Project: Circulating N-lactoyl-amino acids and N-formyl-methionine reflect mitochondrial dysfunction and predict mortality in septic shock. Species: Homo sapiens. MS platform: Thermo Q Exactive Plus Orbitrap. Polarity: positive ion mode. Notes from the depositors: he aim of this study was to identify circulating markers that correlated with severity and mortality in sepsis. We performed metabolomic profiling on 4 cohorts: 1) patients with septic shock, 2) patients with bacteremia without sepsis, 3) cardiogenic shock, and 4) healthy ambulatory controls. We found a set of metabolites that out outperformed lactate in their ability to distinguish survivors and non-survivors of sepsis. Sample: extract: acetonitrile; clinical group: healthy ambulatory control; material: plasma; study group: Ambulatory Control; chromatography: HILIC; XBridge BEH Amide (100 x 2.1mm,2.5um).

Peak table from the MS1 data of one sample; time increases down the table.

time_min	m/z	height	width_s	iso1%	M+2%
8.35	175.113	4.2e5	10	-	-
8.35	116.090	1.1e5	42	-	-
8.35	209.129	4.9e4	12	-	-
8.37	88.076	5.2e5	9	-	-
8.37	134.094	6.3e4	37	-	-
8.39	114.066	2.3e5	11	-	-
8.39	514.097	1.4e5	30	26	-
8.39	273.080	9.0e4	30	-	-
8.39	133.092	7.2e4	25	-	-
8.39	146.081	6.2e4	503	-	-
8.39	116.067	5.4e4	26	-	-
8.39	351.013	3.9e4	44	-	-
8.41	110.071	3.7e5	124	-	-
8.41	158.922	8.8e4	311	-	-
8.41	99.067	8.1e4	344	-	-
8.41	297.041	4.1e4	31	-	-
8.41	185.129	4.0e4	8	-	-
8.41	178.059	3.8e4	29	-	-
8.43	116.075	5.1e4	25	-	-
8.43	133.093	4.4e4	15	-	-
8.48	128.954	5.8e5	14	-	-
8.50	163.108	4.1e4	40	-	-
8.54	124.039	4.2e4	124	-	-
8.56	128.954	7.0e5	5	-	-
8.58	87.046	4.2e4	31	-	-
8.58	130.123	3.9e4	11	-	-
8.58	176.141	3.8e4	11	-	-
8.65	128.954	6.5e5	9	-	-
8.65	114.066	2.2e5	84	-	-
8.65	309.166	3.2e4	38	-	-
8.69	186.912	6.5e4	201	-	-
8.81	128.954	6.3e5	6	-	-
8.81	298.188	1.2e5	11	13	-
8.81	87.046	4.0e4	19	-	-
8.90	130.050	6.5e5	128	-	-
8.90	128.954	5.8e5	6	-	-
8.94	122.096	3.3e4	279	-	-
8.96	423.987	3.5e4	64	-	-
8.98	302.020	1.4e5	67	-	-
8.98	712.993	8.1e4	47	-	-
8.98	178.090	6.6e4	110	-	-
9.00	465.968	2.1e5	70	-	-
9.00	383.965	1.4e5	69	-	-
9.00	159.149	8.2e4	32	-	-
9.03	390.976	5.6e4	66	-	-
9.03	708.038	4.9e4	43	-	-
9.05	124.039	4.1e4	11	-	-
9.07	87.046	3.8e4	16	-	-
9.11	324.002	8.7e4	69	-	-
9.11	509.933	7.0e4	80	-	-
9.11	756.957	4.1e4	48	-	-
9.11	345.017	3.3e4	57	-	-
9.13	405.947	1.1e5	69	16	-
9.13	332.057	4.5e4	61	-	-
9.15	691.011	4.1e4	38	-	-
9.17	367.991	9.2e5	69	11	-
9.17	128.954	5.4e5	10	-	-
9.17	344.014	2.1e5	64	-	-
9.17	315.099	1.0e5	61	-	-
9.17	363.036	8.9e4	60	-	-
9.17	148.061	8.0e4	106	-	-
9.17	734.975	6.8e4	47	30	-
9.17	543.946	3.6e4	74	-	-
9.17	387.978	3.5e4	60	-	-
9.19	315.065	8.6e4	59	-	-
9.19	315.055	3.6e4	57	-	-
9.19	503.925	3.3e4	64	-	-
9.19	393.057	3.2e4	61	-	-
9.26	75.055	6.1e5	356	-	-
9.28	235.093	8.3e5	74	9	-
9.28	389.973	4.4e5	70	-	-
9.28	331.054	3.7e5	64	-	-
9.28	214.032	1.7e5	124	-	-
9.28	89.035	1.4e5	414	-	-
9.28	365.996	6.4e4	65	-	-
9.28	565.928	4.4e4	69	-	-
9.28	467.951	4.3e4	61	-	-
9.30	443.986	1.7e5	65	-	-
9.30	487.951	1.5e5	70	-	-
9.30	471.977	6.7e4	70	-	-
9.30	445.969	4.8e4	72	-	-
9.30	116.082	3.7e4	212	-	-
9.30	318.060	3.2e4	175	-	-
9.34	87.046	4.7e4	32	-	-
9.36	315.105	3.3e4	62	-	-
9.43	128.954	6.0e5	20	-	-
9.51	104.071	4.3e5	423	-	-
9.51	198.037	3.4e4	99	-	-
9.66	128.954	6.3e5	16	-	-
9.66	103.123	3.2e4	53	-	-
9.68	257.074	6.1e4	217	-	-
9.90	154.061	3.7e4	9	-	-
10.03	154.061	4.1e4	16	-	-
10.05	128.954	6.9e5	16	-	-
10.12	114.066	1.9e5	51	-	-
10.12	284.889	3.4e4	159	-	-
10.12	160.902	3.3e4	132	-	-
10.20	87.046	3.4e4	16	-	-
10.29	164.921	3.5e4	161	-	-
10.31	339.038	9.7e4	186	-	-
